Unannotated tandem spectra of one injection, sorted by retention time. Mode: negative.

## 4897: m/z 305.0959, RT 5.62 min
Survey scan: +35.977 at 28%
>60%: m/z 59.016
25-60%: m/z 141.016
5-25%: m/z 88.038,152.045

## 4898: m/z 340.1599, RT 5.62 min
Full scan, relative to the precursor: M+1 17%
>60%: m/z 88.041,187.107
5-25%: m/z 59.016,130.060,141.018,145.095,209.085
<5%: m/z 74.021,101.024,112.050,118.052,119.031,145.998,152.039,232.927

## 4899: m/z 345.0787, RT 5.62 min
>60%: m/z 88.041,152.041
25-60%: m/z 59.017,187.104
5-25%: m/z 41.014,75.005,105.016,135.036,141.014,144.012,145.056,162.018,186.031,192.027,192.070

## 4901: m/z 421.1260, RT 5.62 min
>60%: m/z 88.040,199.069
5-25%: m/z 130.060,241.089

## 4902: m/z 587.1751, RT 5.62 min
>60%: m/z 199.073,241.093
5-25%: m/z 88.040,130.063,170.044,283.091,283.110
<5%: m/z 112.053,152.046,200.074,212.066,223.075,242.089,284.104,305.095,310.102,352.116,456.200,543.251,569.248

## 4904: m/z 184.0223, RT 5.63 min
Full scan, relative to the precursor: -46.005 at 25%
>60%: m/z 88.041
5-25%: m/z 72.993

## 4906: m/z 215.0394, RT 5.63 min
>60%: m/z 61.988
25-60%: m/z 88.041

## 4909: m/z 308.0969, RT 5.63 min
>60%: m/z 88.040,155.046
5-25%: m/z 109.041,130.053,137.038,155.067

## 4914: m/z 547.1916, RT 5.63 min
>60%: m/z 113.024
25-60%: m/z 241.087
5-25%: m/z 71.011,85.033,88.037,95.013,130.061,143.036,161.040,199.067,265.095,283.098,283.117,350.317,374.087,374.109,503.248

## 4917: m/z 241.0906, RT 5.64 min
>60%: m/z 88.041
5-25%: m/z 130.055

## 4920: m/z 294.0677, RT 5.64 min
>60%: m/z 88.041
5-25%: m/z 130.058

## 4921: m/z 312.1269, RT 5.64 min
>60%: m/z 88.038,159.075
5-25%: m/z 71.014,115.090,130.045,130.063
<5%: m/z 59.014,89.022,112.052,114.027,141.061

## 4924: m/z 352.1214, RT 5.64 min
>60%: m/z 88.038
25-60%: m/z 130.058
5-25%: m/z 112.050,199.073

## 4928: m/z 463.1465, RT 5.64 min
>60%: m/z 88.040,199.069
25-60%: m/z 130.064,241.093
5-25%: m/z 105.022,141.019,149.041,152.046,159.074,170.042,200.070,203.070,212.072,217.001,241.067,397.172,426.731

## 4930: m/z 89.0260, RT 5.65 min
>60%: m/z 41.004,43.020
25-60%: m/z 41.011

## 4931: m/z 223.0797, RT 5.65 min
>60%: m/z 59.014

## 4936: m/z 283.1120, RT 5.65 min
>60%: m/z 88.040
5-25%: m/z 130.061

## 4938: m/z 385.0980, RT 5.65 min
>60%: m/z 72.992
5-25%: m/z 145.059
<5%: m/z 44.999,89.022,130.061,149.040,175.040

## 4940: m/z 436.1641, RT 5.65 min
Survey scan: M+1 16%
>60%: m/z 88.041,130.060
25-60%: m/z 241.089,283.110
5-25%: m/z 100.038,112.056,119.031,124.006,152.043,196.063,199.065,199.107,223.085,263.067,265.092

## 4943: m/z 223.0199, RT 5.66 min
>60%: m/z 59.015

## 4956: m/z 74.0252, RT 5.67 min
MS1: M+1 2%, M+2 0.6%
>60%: m/z 74.023

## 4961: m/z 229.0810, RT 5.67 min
>60%: m/z 74.025
25-60%: m/z 118.050
5-25%: m/z 88.040

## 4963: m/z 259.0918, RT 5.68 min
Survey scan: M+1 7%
>60%: m/z 74.024,118.050

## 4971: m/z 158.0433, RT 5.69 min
>60%: m/z 61.987,74.029
25-60%: m/z 59.014,60.016

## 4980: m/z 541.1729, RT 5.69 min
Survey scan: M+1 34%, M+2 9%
>60%: m/z 259.092
25-60%: m/z 118.051

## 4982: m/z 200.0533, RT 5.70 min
>60%: m/z 74.025
5-25%: m/z 118.053

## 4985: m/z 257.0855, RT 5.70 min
>60%: m/z 74.024
5-25%: m/z 116.045,118.047

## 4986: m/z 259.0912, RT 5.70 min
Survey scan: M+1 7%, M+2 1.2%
>60%: m/z 74.024,118.050

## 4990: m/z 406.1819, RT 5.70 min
>60%: m/z 185.089
25-60%: m/z 59.014,141.103
5-25%: m/z 59.018,87.052,89.022,100.037,100.048,101.022,118.044,119.029,142.049,145.066,202.076,203.064,256.088,259.105,286.021,388.118,388.145

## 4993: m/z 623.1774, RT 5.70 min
>60%: m/z 259.089
5-25%: m/z 118.048
<5%: m/z 400.129

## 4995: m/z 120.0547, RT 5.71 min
>60%: m/z 59.018,60.018
5-25%: m/z 74.024,76.030

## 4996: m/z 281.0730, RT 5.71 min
>60%: m/z 118.048
25-60%: m/z 74.027
5-25%: m/z 96.044,123.017,140.032,145.000

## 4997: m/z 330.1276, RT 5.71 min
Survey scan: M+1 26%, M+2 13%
>60%: m/z 145.064
25-60%: m/z 189.086
5-25%: m/z 58.031,74.022,101.071,118.047

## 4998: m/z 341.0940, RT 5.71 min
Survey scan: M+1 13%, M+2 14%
>60%: m/z 118.048
5-25%: m/z 74.027,259.089

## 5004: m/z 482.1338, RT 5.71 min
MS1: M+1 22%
>60%: m/z 118.050,259.094
5-25%: m/z 74.023,200.051,314.143,429.175,473.201
<5%: m/z 215.066

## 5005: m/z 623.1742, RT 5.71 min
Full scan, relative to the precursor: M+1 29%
>60%: m/z 259.091
5-25%: m/z 118.048

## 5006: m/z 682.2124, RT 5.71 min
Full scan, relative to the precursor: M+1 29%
>60%: m/z 259.087
5-25%: m/z 118.050,400.134

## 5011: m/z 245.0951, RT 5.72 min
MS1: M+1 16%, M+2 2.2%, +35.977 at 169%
>60%: m/z 100.020
25-60%: m/z 144.049
5-25%: m/z 42.999
<5%: m/z 72.007

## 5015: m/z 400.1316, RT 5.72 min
>60%: m/z 118.048
25-60%: m/z 259.089
5-25%: m/z 74.024
<5%: m/z 215.064

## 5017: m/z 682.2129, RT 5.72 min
>60%: m/z 259.091
5-25%: m/z 118.047,400.132,429.169
<5%: m/z 314.146

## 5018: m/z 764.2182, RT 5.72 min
>60%: m/z 259.091
5-25%: m/z 400.123,541.154
<5%: m/z 482.143

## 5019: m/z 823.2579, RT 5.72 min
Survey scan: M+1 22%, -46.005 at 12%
>60%: m/z 259.089
25-60%: m/z 541.167
5-25%: m/z 118.053,260.085,400.129,541.144,823.259
<5%: m/z 682.209

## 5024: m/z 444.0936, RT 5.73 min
>60%: m/z 118.053,303.061
25-60%: m/z 213.020,303.044,397.172
5-25%: m/z 74.027,113.022,128.032,130.061,200.042,201.128,211.101,212.981,235.072,257.010,259.021,275.016,277.029,308.020,356.029,363.068

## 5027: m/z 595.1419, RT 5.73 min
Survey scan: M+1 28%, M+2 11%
>60%: m/z 595.135
25-60%: m/z 134.048
5-25%: m/z 328.044,460.088,572.101
<5%: m/z 192.992,210.997,346.054

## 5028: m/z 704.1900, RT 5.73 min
>60%: m/z 259.089,595.135
25-60%: m/z 134.045
5-25%: m/z 118.051,328.044,378.079,400.123,422.113,460.061,460.091,482.131,519.123,563.149,572.094,572.114,596.154,616.131,660.150

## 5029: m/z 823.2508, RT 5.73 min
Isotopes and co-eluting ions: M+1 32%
>60%: m/z 259.092
25-60%: m/z 541.164
5-25%: m/z 118.048,400.132,595.114,595.128,682.217
<5%: m/z 258.285,260.088,704.173

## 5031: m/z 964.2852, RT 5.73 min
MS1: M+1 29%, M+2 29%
>60%: m/z 682.209
25-60%: m/z 259.092,400.132,845.232,964.292
5-25%: m/z 118.053,400.095,458.095,507.209,541.164,541.200,542.171,563.149,595.135,623.169,683.208,786.184,823.219,823.247,823.288,846.131,904.185

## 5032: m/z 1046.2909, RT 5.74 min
>60%: m/z 259.087,823.247,1046.290
25-60%: m/z 482.131,541.160,682.198,764.198,964.283,986.237,986.285
5-25%: m/z 118.047,400.112,400.129,541.190,623.172,682.231,704.191,764.252,823.276,905.229,927.239,986.201

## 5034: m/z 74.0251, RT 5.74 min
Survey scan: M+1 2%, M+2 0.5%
>60%: m/z 58.008,74.027

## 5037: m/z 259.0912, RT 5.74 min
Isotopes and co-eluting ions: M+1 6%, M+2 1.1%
>60%: m/z 74.024,118.050

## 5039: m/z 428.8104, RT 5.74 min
>60%: m/z 59.012,118.045,118.055,241.010
25-60%: m/z 74.018,78.959,116.926,117.019,145.097

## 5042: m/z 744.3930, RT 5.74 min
>60%: m/z 595.149
25-60%: m/z 134.046,744.393
5-25%: m/z 328.044,460.097,596.140,700.371
<5%: m/z 211.011,259.082,346.048,346.074,625.145

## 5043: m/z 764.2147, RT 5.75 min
>60%: m/z 259.089
5-25%: m/z 400.135,541.164,595.149,744.386
<5%: m/z 200.054,482.134,623.176

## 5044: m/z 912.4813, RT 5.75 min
>60%: m/z 259.096,912.485
5-25%: m/z 400.132,482.122,482.143
<5%: m/z 118.048,200.054,260.079,398.876,400.112,541.150,595.108,595.135,595.152,682.198,732.134,744.389,868.197

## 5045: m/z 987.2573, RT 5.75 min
>60%: m/z 259.096,623.176
25-60%: m/z 341.087,400.126,482.113,541.157,705.176,705.202,764.225,845.195,846.233,912.434,912.494,925.186,927.205,927.231,927.278,987.256
5-25%: m/z 118.047,200.048,400.149,423.098

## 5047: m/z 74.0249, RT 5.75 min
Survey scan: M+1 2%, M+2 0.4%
>60%: m/z 44.997,74.025

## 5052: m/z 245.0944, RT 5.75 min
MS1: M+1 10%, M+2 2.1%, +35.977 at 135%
>60%: m/z 78.958,100.021
25-60%: m/z 144.046,152.996
5-25%: m/z 42.999,72.032,96.969,171.005

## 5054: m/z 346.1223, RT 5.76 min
>60%: m/z 131.049,161.058
25-60%: m/z 74.027,87.055,118.049,143.041,205.075
5-25%: m/z 59.015,71.015,113.022,118.055,119.054,168.979,175.066,286.026,328.088

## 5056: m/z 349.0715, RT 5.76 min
>60%: m/z 113.028
25-60%: m/z 71.016,89.026
5-25%: m/z 59.017,85.028,149.041,161.054

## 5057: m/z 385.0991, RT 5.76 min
>60%: m/z 72.993
5-25%: m/z 245.039
<5%: m/z 59.017,74.024

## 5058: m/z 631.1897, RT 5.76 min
>60%: m/z 631.182
5-25%: m/z 72.995,143.034,161.043,161.058,169.034,175.040,187.044,337.095,463.126
<5%: m/z 113.021,157.026,244.096,259.074,301.071,319.079,408.132,409.115,461.096,463.096,469.114,481.108

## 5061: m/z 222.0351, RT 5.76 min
>60%: m/z 59.015,131.086
25-60%: m/z 72.044,74.023,84.045,96.040,120.979,190.050

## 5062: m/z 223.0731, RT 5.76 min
>60%: m/z 59.013

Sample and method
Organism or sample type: Homo sapiens
Instrument: ABI Sciex 6600 TripleTOF
Run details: strain: PLC/PRF/5 (PLC) hepatocellular carcinoma cell line; material: Cultured cells; genotype: circLARP2 knockout; chromatography: HILIC; ACQUITY UPLC BEH Amide (100 x 2.1mm,1.7um)
Data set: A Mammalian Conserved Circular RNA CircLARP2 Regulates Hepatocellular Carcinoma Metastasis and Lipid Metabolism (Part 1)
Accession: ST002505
